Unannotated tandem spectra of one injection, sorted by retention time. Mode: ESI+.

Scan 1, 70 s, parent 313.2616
297.3115 5
297.0830 14
296.3307 100
295.2335 11
294.9225 9
294.0190 9
268.0215 6
267.0852 11
265.9618 5
260.1194 7
258.2151 11
257.1810 21
251.8885 5
249.9282 5
239.1237 7
237.0902 7
227.1192 6
219.1403 11
201.0844 5
171.1104 7
161.1156 4
156.9281 5
149.1204 11
134.9744 8
125.0979 5
123.1177 11
121.0136 5
111.1470 14

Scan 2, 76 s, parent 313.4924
299.8953 24
297.2637 31
297.1141 100
295.7551 55
295.3181 25
295.1022 100
293.9016 31
283.2410 24
280.1465 35
277.0455 43
272.7573 34
270.9593 34
269.7392 41
267.0336 69
264.9596 28
257.0983 67
256.2405 34
253.2740 25
243.0916 49
227.1412 40
172.1568 61
164.9614 49
151.0321 47
149.0038 42
145.1056 35
123.1082 59
109.0873 90
107.0845 29

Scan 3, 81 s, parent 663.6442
646.0526 3
645.8381 6
645.0485 5
625.9223 6
620.7105 3
617.6625 5
616.7844 4
615.9828 6
609.3459 4
608.2902 17
607.3036 100
603.1335 7
601.3425 3
600.7671 3
599.8024 4
592.1421 3
590.1033 3
589.0686 4
578.9084 3
557.0220 3
553.3652 5
552.2930 45
551.2920 76
533.0219 3
513.6793 3
497.3184 4
496.2834 17
495.2406 25

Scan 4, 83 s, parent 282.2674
266.2800 5
265.2137 67
264.1956 7
264.0045 6
263.1652 38
248.2872 17
247.2357 100
246.1270 6
245.1440 22
240.1206 7
237.2234 5
236.9925 15
234.1065 7
226.0909 18
217.2111 6
212.1830 6
211.1774 5
199.1472 7
191.1245 8
177.1428 18
163.0990 8
155.0434 7
151.1774 8
137.1698 7
135.1473 17
133.0518 13
123.1507 6
109.0906 12

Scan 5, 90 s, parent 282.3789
266.3269 16
265.2417 82
264.2061 8
263.1626 51
252.0660 7
248.1684 17
247.2478 100
245.1728 21
237.2051 6
236.9322 7
227.0836 13
226.0453 15
209.0836 10
205.2287 8
198.1247 9
191.1482 11
177.1410 12
169.0023 8
167.1906 8
163.0668 20
153.1813 12
149.1244 7
138.1781 7
135.1067 17
134.1003 6
132.9172 6
123.1484 8
121.1312 12

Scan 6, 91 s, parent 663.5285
646.1125 3
645.1410 5
644.0839 4
643.8177 4
641.4255 5
638.7847 4
625.9991 4
619.7870 4
619.2023 5
618.7568 4
617.6888 4
615.9830 3
615.7250 4
609.2595 3
608.3336 35
607.3004 93
602.3408 3
602.0723 4
598.9875 4
553.2014 5
552.2250 47
551.2673 100
497.2806 3
496.2203 26
495.2457 33
474.2038 3
382.0870 3
334.2632 3

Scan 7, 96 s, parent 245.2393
229.8047 16
228.1001 15
227.2059 65
225.9857 24
225.0357 9
218.9281 14
217.1504 35
215.1107 20
209.1279 23
208.1210 13
202.9742 25
201.0631 16
200.9010 30
199.9321 12
199.1567 100
189.1560 15
185.1093 65
183.0845 14
175.0771 20
170.1592 10
167.0220 9
159.1764 15
157.1319 40
149.1370 24
147.0521 11
137.0284 12
131.0524 25
120.1502 46

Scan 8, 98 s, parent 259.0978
245.1790 18
241.8472 40
241.0847 48
240.9370 71
240.1150 22
239.1201 18
237.1524 23
235.7867 33
234.1484 26
230.1470 15
224.0050 27
223.0358 100
221.1158 14
212.9456 13
207.0216 22
203.1881 19
200.2007 32
195.1467 18
188.0490 38
187.0935 28
173.9634 66
173.0221 24
162.9593 16
159.1218 16
157.1780 35
151.0216 15
143.1474 12
109.1157 20

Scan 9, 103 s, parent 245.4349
236.0901 10
235.8967 10
229.0641 14
228.0229 13
227.1281 67
226.0334 15
221.8345 8
217.2650 7
217.0567 22
216.1154 9
209.0567 29
203.0258 9
199.0782 100
189.0854 13
188.0587 6
186.0842 8
185.0346 15
171.1045 7
161.1736 7
159.0727 19
157.1246 17
150.8969 7
147.0438 7
144.9916 8
133.0715 18
131.0701 17
120.1390 36
111.0217 8

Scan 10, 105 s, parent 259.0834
253.7410 37
247.0844 27
243.0472 54
241.9966 14
241.8024 12
241.0046 17
240.1138 100
238.9946 15
231.2006 47
229.9899 16
224.9907 35
216.9794 17
215.0849 62
212.8972 15
211.1780 17
207.0530 12
198.0971 12
197.1157 25
173.9809 93
171.1158 21
157.9595 24
155.0535 15
151.0218 32
145.1618 25
144.0444 42
131.1151 25
125.1154 22
103.0756 43

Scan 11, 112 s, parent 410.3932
394.0011 11
393.2501 30
392.0159 20
391.1265 43
389.1084 8
375.8472 7
374.1170 9
370.7015 7
337.0256 9
328.1409 8
301.3012 12
296.8665 10
289.0099 35
285.0737 8
284.0175 9
283.2054 100
259.2133 11
245.2025 8
228.1303 8
215.0826 7
199.1813 7
191.1398 9
190.0147 84
173.0363 9
163.1739 8
162.0749 13
144.0898 7
137.1522 8

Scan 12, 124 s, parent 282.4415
266.3094 9
265.2020 73
264.1320 21
263.1935 27
248.1443 13
247.2085 100
246.7428 5
246.1663 7
245.1408 16
237.0732 12
226.0519 23
223.1929 8
212.0859 5
179.1040 7
177.1304 14
167.1158 5
163.1243 11
153.0355 6
151.0933 9
149.1196 14
135.1792 6
134.0844 5
133.0286 8
128.1582 6
123.1221 5
114.0983 6
111.0441 16
107.0820 10

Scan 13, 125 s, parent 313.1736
303.9595 27
297.1703 41
295.8683 100
295.3430 37
295.1335 75
294.0065 47
293.0540 85
289.8408 53
285.8398 36
279.1548 46
271.1829 50
257.2613 46
255.3043 36
246.1470 29
239.2730 42
237.1583 39
225.8347 32
219.2400 29
204.8481 34
179.9906 50
178.1778 29
155.0673 48
149.0974 48
145.0528 27
135.1765 59
123.0560 67
109.1367 72
107.0216 48

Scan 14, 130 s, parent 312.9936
307.1119 53
297.2143 32
296.2646 94
295.8975 29
295.1356 56
294.0854 69
293.1024 85
290.7721 79
279.1534 41
277.1921 30
275.9907 40
270.8654 52
261.0843 30
257.2821 47
251.8356 34
239.0850 32
237.2292 46
235.1476 29
204.8982 53
183.1465 39
179.0217 32
172.1420 38
160.9920 35
159.1781 29
143.0793 43
123.0593 55
109.1072 100
107.0724 36

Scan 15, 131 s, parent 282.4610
266.2263 20
265.2287 82
264.1648 24
263.1956 45
248.1912 31
247.1809 100
245.1187 21
241.8343 7
237.0084 14
235.2281 12
227.0632 6
226.1290 13
219.0612 7
212.1896 6
207.1448 6
193.1945 7
191.1638 25
179.0580 19
177.1515 9
169.1442 8
163.1027 9
161.1650 7
151.1282 14
149.1164 13
141.0981 7
135.1366 9
121.1561 8
114.1358 8

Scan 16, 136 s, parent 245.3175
243.7728 15
228.0302 45
227.0913 61
225.9032 23
225.2187 16
225.0304 36
217.1231 98
215.2107 51
209.0410 43
199.1047 96
189.0560 44
187.0653 25
185.1922 100
183.0956 18
172.9578 16
166.0217 18
165.0516 61
161.0883 15
159.0526 19
157.0204 21
154.1467 16
151.0757 53
147.0516 15
144.0146 32
122.0538 30
120.1580 74
117.0340 21
115.0770 19

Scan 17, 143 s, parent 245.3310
239.2359 13
229.0355 16
228.0968 20
227.1790 13
227.0901 69
226.0914 19
222.2103 29
217.1202 84
215.0620 21
209.1172 28
208.8348 12
202.0531 18
201.1346 16
200.9599 24
199.1942 100
189.0681 12
185.1250 59
179.0754 22
175.0528 17
172.1151 13
171.0973 30
165.0471 12
163.0748 14
159.1458 46
135.1210 14
132.9904 26
131.0343 20
120.0421 42

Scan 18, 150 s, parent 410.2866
406.7184 12
393.2518 32
392.2811 32
391.8766 12
391.2859 30
388.8906 13
387.8495 10
336.1145 10
327.2291 9
321.8365 10
311.9954 15
289.0509 18
287.1147 13
285.1990 11
283.1366 100
271.1154 8
256.9778 9
245.1321 9
243.1012 9
231.1758 15
215.0990 12
191.1287 15
190.0687 79
177.1001 12
162.0747 28
135.1050 14
134.0450 15
117.1157 7

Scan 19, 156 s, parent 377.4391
362.2113 6
361.2457 11
361.0907 12
360.8081 9
359.9979 10
358.9807 8
341.3318 10
337.1827 8
331.1792 6
313.1156 6
293.1910 8
283.0221 6
265.8030 6
257.8383 8
253.1386 12
252.1318 18
251.1284 100
250.0103 11
225.0655 11
223.9592 7
223.1251 8
211.0960 6
197.1237 7
195.1950 15
171.0921 13
159.0718 12
157.0639 23
153.0505 6

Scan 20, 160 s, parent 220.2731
209.9285 3
203.8976 4
203.2111 9
202.0630 100
201.0324 48
178.0996 10
177.1154 2
175.1459 2
173.8828 4
172.9276 2
163.1589 4
161.1277 61
160.8040 2
154.9832 3
143.9602 3
142.9904 4
121.0416 3
110.0218 5
101.9967 3

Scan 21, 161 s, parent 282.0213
265.2353 95
264.1582 12
263.9249 6
263.2374 6
263.0775 58
248.1082 10
247.2449 100
245.1288 45
237.2376 9
236.8968 7
236.1356 8
226.0541 20
219.0162 8
195.1780 9
185.1534 6
183.0941 8
177.2119 16
165.1384 8
163.1540 23
153.1237 9
151.1238 16
149.1734 20
147.1538 8
135.1213 29
125.1616 10
123.1206 11
121.0774 7
109.0946 11

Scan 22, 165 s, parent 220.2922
202.1208 100
201.1551 3
200.9306 38
195.8970 5
190.1467 3
187.9919 3
176.9015 6
164.0222 5
161.0718 66
159.0569 2
155.0126 4
146.0218 5
145.0350 5
135.1783 2
115.0531 3

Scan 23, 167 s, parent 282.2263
266.2678 8
265.2617 54
264.1902 10
263.1650 64
259.7953 9
258.8970 6
248.2808 17
247.1970 100
246.1554 10
245.1709 32
236.9949 7
227.0610 6
226.0773 18
223.1208 7
209.0343 7
197.2438 7
188.0034 11
177.1037 11
165.1452 23
163.1155 9
156.1489 7
152.1457 8
149.0635 18
147.0560 8
135.0984 8
133.1033 9
110.1518 6
107.1046 7

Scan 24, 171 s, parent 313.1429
297.0851 18
296.2939 100
295.1360 53
283.9088 13
277.0865 20
276.1690 13
275.0869 14
269.0726 15
267.2540 14
259.2419 13
257.2125 24
253.1372 29
251.8879 14
249.2692 14
243.8040 14
235.1061 23
217.0531 15
192.1937 12
190.9999 15
189.0768 16
178.0052 13
177.0481 73
167.8968 12
151.0781 25
145.0565 17
137.1782 15
123.1320 18
113.0058 28

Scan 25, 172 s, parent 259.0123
241.8637 30
241.0616 26
239.9815 36
239.0223 100
233.0229 19
230.2076 29
229.8655 10
229.1150 13
228.0852 15
225.0844 12
223.9900 16
223.0910 18
221.1779 13
212.0213 7
200.1522 9
197.0937 20
188.0529 11
187.0820 23
184.9907 8
173.9767 76
173.2092 23
170.9906 22
167.0843 10
165.0888 12
164.1154 11
144.0521 12
135.0843 12
128.9919 8

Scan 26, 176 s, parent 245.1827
229.0143 21
227.1554 59
226.8257 12
226.0888 6
225.0750 24
224.8666 21
217.1075 61
203.9120 10
203.1819 6
201.0513 16
199.1474 100
198.2157 16
186.9544 10
185.1673 22
177.1148 6
176.0100 16
175.1802 9
173.0571 17
172.0600 5
165.0701 11
160.9987 8
159.1554 16
155.0843 7
146.1154 8
145.1154 8
132.9463 25
120.0346 24
119.0531 7

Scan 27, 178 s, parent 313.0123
301.0218 27
297.1848 60
296.3173 100
295.0894 62
294.7922 32
294.0196 70
293.0828 100
283.0374 51
281.0531 34
277.0808 59
267.2003 65
257.2537 45
247.2318 26
239.2199 31
221.0842 24
209.1893 32
206.0177 30
200.9276 27
191.1825 24
188.9282 25
188.0037 82
184.9904 27
177.0602 54
170.0219 25
147.1155 22
145.0663 46
137.0638 24
105.0530 24

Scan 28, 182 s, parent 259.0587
257.0852 31
241.8339 17
241.0248 58
240.0647 34
239.0791 30
237.0215 19
235.9281 16
230.8698 17
230.2681 45
223.8351 10
222.9700 51
213.0635 23
201.8652 26
200.8820 16
187.2144 15
186.8967 20
183.0838 13
179.0889 27
175.2093 10
173.9432 100
168.1779 35
162.1779 17
157.0845 11
144.0802 34
139.1469 18
131.1757 12
109.0908 15
103.0909 18

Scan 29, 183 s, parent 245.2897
227.1841 45
226.2096 11
225.0390 32
217.1315 38
216.0298 25
215.0612 13
209.1039 23
206.8966 10
203.0423 30
199.9593 17
199.0994 100
189.1012 13
187.9594 11
185.2081 21
185.0266 46
172.9522 13
165.0798 39
163.1775 34
161.1162 13
159.1075 36
156.9984 20
152.8966 11
145.0715 15
143.9640 11
138.9594 11
133.1355 18
124.9907 10
120.0877 28

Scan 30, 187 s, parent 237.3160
219.1080 4
217.0753 3
207.0041 2
195.0209 19
177.9265 3
177.0398 11
175.0417 3
150.0220 6
118.0586 100
107.9952 3

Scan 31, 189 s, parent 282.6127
266.2853 16
265.2152 91
264.1432 13
263.2685 19
262.9998 15
261.0220 5
248.2416 10
247.2287 100
245.2543 7
245.0470 7
241.8310 5
237.9908 5
226.0824 23
205.1150 5
191.1879 13
183.0843 6
181.1671 6
177.1494 13
171.0965 4
165.1131 5
163.1698 10
151.1930 7
149.0982 17
139.1269 7
135.1751 10
123.0296 6
121.1507 9
118.0749 5

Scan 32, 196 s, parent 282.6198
266.2194 5
265.2636 100
264.1404 7
263.1741 32
248.2319 29
247.2385 89
245.1697 11
227.0372 6
226.1219 14
222.1319 8
219.0445 10
217.1095 6
213.0042 9
212.2149 9
188.1155 6
185.1755 10
179.1831 10
177.2044 18
163.1186 26
161.0639 7
159.0950 9
151.0672 9
149.1646 11
135.0849 13
133.0872 9
123.1269 5
111.1495 8
107.1050 7

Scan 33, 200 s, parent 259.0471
243.0840 16
242.0599 17
241.1508 58
239.9083 20
239.0172 95
238.7284 17
235.8055 25
234.8652 34
233.8347 20
230.2115 17
228.8431 40
222.1156 28
217.0066 21
215.1340 34
214.1465 30
212.9652 28
203.1427 28
201.1871 24
194.0532 41
190.0835 17
178.9680 31
177.1737 35
173.9844 100
168.9909 29
146.0213 25
145.0842 19
129.0207 38
128.1167 36

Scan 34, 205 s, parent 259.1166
242.0663 10
241.8145 23
241.0335 39
240.1064 18
239.2070 10
239.0498 50
231.1121 15
230.0848 11
229.1781 18
227.9961 13
226.9278 9
223.1021 35
221.9590 13
221.1469 18
215.2337 15
210.9593 10
210.1780 16
206.0918 10
200.1646 15
187.8654 9
174.0230 100
162.1467 16
159.9283 10
131.1538 12
125.0777 20
118.0220 15
117.1465 14
105.0843 21

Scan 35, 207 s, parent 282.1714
266.1365 11
265.2032 77
264.1339 32
263.1776 37
262.1196 9
249.1239 9
248.1498 18
247.1845 100
246.0907 7
245.2760 18
244.2289 8
237.0219 12
226.1022 19
223.1751 12
221.1066 7
191.1428 19
181.1809 10
165.1986 9
163.2062 14
151.0876 9
149.1283 11
142.1559 8
135.1761 11
128.1082 8
123.1646 10
121.0908 17
111.1386 17
109.1422 10

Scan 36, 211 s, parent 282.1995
265.2028 100
264.2344 12
263.9544 7
263.3016 8
263.1440 56
262.0875 9
259.2406 7
248.0672 8
247.2301 87
246.0240 7
245.2747 11
245.0681 34
236.0855 13
225.9929 12
219.8619 7
219.0352 11
209.1002 8
192.9997 11
177.1187 17
167.0871 7
165.1506 8
161.1518 9
149.1275 11
139.1523 7
135.0924 11
133.1526 8
129.1154 7
122.1512 7

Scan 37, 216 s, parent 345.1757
328.1781 6
327.1763 19
326.0435 3
314.1190 16
313.0924 100
308.2097 2
169.1029 16

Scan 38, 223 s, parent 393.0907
377.1637 6
376.1155 7
375.1811 18
374.1006 12
373.1377 7
359.1283 4
347.1438 5
345.8035 6
321.8605 3
310.0299 21
309.0524 100
308.0249 56
294.8036 5
279.0474 8
268.0824 8
267.1409 4
251.1510 10
248.0629 5
247.0416 69
229.9942 5
229.0652 79
213.1584 4
211.0549 12
169.0736 12
167.0757 4
162.0513 12
148.9943 12
113.1482 6

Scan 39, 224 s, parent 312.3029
294.1143 2
283.1339 2
189.0621 5
188.0381 63
178.0150 8
177.0326 100
176.0323 3
175.0624 6
146.0686 6
145.0813 62
117.1041 6

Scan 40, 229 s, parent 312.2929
305.0529 6
295.1054 15
294.1766 22
293.1760 5
292.9500 7
284.9860 7
283.1052 27
277.1387 13
276.1843 6
267.9222 7
267.2640 6
253.0768 12
239.0397 9
238.2692 5
225.2274 10
210.0847 5
206.0936 7
189.1034 11
188.0387 100
184.9818 8
178.2002 5
177.0240 76
175.0601 5
149.0658 5
145.0662 89
119.0217 6
111.1392 6
103.1039 6

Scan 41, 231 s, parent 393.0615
377.2912 30
376.2390 40
375.2635 13
375.0867 23
374.2257 20
373.3025 19
372.9162 23
347.8480 13
347.0101 11
336.0741 13
334.1600 22
333.0605 14
309.0776 18
279.0572 24
278.7128 17
278.1837 13
269.1582 40
268.1588 92
267.1573 20
259.8917 12
251.1079 57
225.0673 14
199.0771 11
195.1091 12
174.0220 12
166.9714 14
149.0173 100
113.1272 14

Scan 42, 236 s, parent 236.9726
218.9851 4
218.1243 3
217.1337 13
201.0553 2
199.0589 3
195.0294 17
189.1130 4
177.8590 2
177.1778 3
176.9932 10
175.1428 7
159.1273 2
149.9913 5
118.0512 100
107.9813 2

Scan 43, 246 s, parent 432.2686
424.1468 3
422.7256 3
416.2304 22
415.2259 100
414.2167 2
414.0045 6
413.6960 5
413.1254 4
408.9471 3
408.6588 3
403.1621 10
397.2292 4
395.8798 2
389.1711 2
388.0349 3
386.7771 2
386.1313 3
376.1903 2
372.9998 4
369.9310 2
360.9280 2
347.9607 4
340.9964 2
327.1108 6
288.0851 4
283.1342 3
221.1311 2
197.8969 3

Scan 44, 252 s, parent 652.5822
442.1691 2
441.2253 16
440.2096 100
410.1431 2
409.1827 8
381.1864 6
245.1147 9
244.0925 76
227.0775 3

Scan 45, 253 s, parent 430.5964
415.1643 100
414.1814 24
413.2469 27
413.0291 41
412.2462 50
411.1168 52
409.7509 17
402.3985 18
399.2981 24
398.2465 76
394.1067 20
386.0040 15
385.1888 17
374.8359 18
369.9933 16
368.2957 13
366.1467 17
310.0842 37
267.1505 31
249.1859 25
235.1471 14
234.1197 55
233.1067 26
219.0818 18
207.0546 33
204.1468 23
178.1093 16
164.1156 14

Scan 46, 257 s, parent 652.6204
636.1044 7
635.0908 9
633.9487 12
633.2166 9
632.8950 5
630.4323 6
628.9228 6
623.4526 5
616.0230 8
614.8270 6
606.6165 9
605.7013 8
604.8311 12
599.7421 6
593.9657 7
585.9281 8
576.1143 5
562.8250 9
547.9513 8
506.2729 11
441.2214 29
440.1974 100
409.2854 11
408.9792 9
381.0794 7
331.9303 7
245.1059 12
244.0583 67

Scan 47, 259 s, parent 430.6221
422.0365 25
415.2079 100
414.2175 29
413.1183 64
412.2344 68
411.7406 23
411.1823 81
408.4197 16
402.4538 20
397.0895 16
395.0230 26
394.0443 20
393.0616 17
384.7033 21
376.2175 16
375.9601 18
371.1610 21
370.1753 26
367.9416 19
365.8576 19
358.0936 19
333.0923 36
329.9593 21
316.0049 18
311.1618 28
310.0834 71
296.1544 22
234.0907 33

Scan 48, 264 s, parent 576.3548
560.1375 3
558.2724 8
557.1362 5
530.8833 8
529.0802 5
528.6623 4
527.8947 2
511.9648 3
462.2082 18
461.2759 98
439.2964 16
434.2975 3
433.3669 5
393.2583 3
392.2469 5
348.1140 3
327.2728 5
327.1229 12
326.1691 100
252.1068 12
251.1520 53
224.2123 3
223.1369 12
212.1318 6
211.1006 36
185.0866 2
183.1309 19
178.1746 4

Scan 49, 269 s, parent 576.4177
561.2056 4
560.0087 3
558.1476 6
556.9948 4
547.0912 2
540.8849 3
538.9255 2
517.8688 3
505.2094 3
463.2530 8
462.2635 26
461.9533 4
461.2397 100
439.2340 7
434.3431 4
433.3168 3
432.9194 3
392.1664 4
348.1698 4
327.1956 11
326.1757 94
252.1144 5
251.1144 52
223.1965 8
212.0876 5
211.0617 38
185.1398 2
183.1032 19

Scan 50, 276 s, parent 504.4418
488.1873 26
487.1886 100
470.0158 3
469.2782 5
469.0685 10
468.1914 3
461.1758 3
460.2484 16
459.2384 81
443.2501 2
441.2657 3
381.1156 3
371.2296 6
353.2263 3
309.2315 2
293.0758 7
283.1890 2
265.1669 3
249.0914 7
221.0511 2
206.0863 2
205.0888 11
177.0827 8
161.0466 3

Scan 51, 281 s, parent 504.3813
488.1989 21
487.1960 100
486.3545 3
486.0711 5
485.8818 7
485.2601 6
470.1350 4
469.0975 9
468.2387 7
461.1908 6
460.2652 20
459.2128 62
457.9854 3
444.0094 3
443.2413 3
405.7745 3
384.9909 3
380.7570 3
359.9096 10
353.1960 3
337.0427 4
309.1707 3
307.0191 3
249.0568 7
229.1353 4
206.0866 3
205.0555 9
177.0828 7

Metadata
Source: Fungi
Instrument: amaZon X
Preparation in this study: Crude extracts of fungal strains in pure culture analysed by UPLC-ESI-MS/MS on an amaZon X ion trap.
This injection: method: UPLC-ESI-MS/MS, amaZon X; setting: root endosphere isolate; material: crude extract of pure fungal culture
Title: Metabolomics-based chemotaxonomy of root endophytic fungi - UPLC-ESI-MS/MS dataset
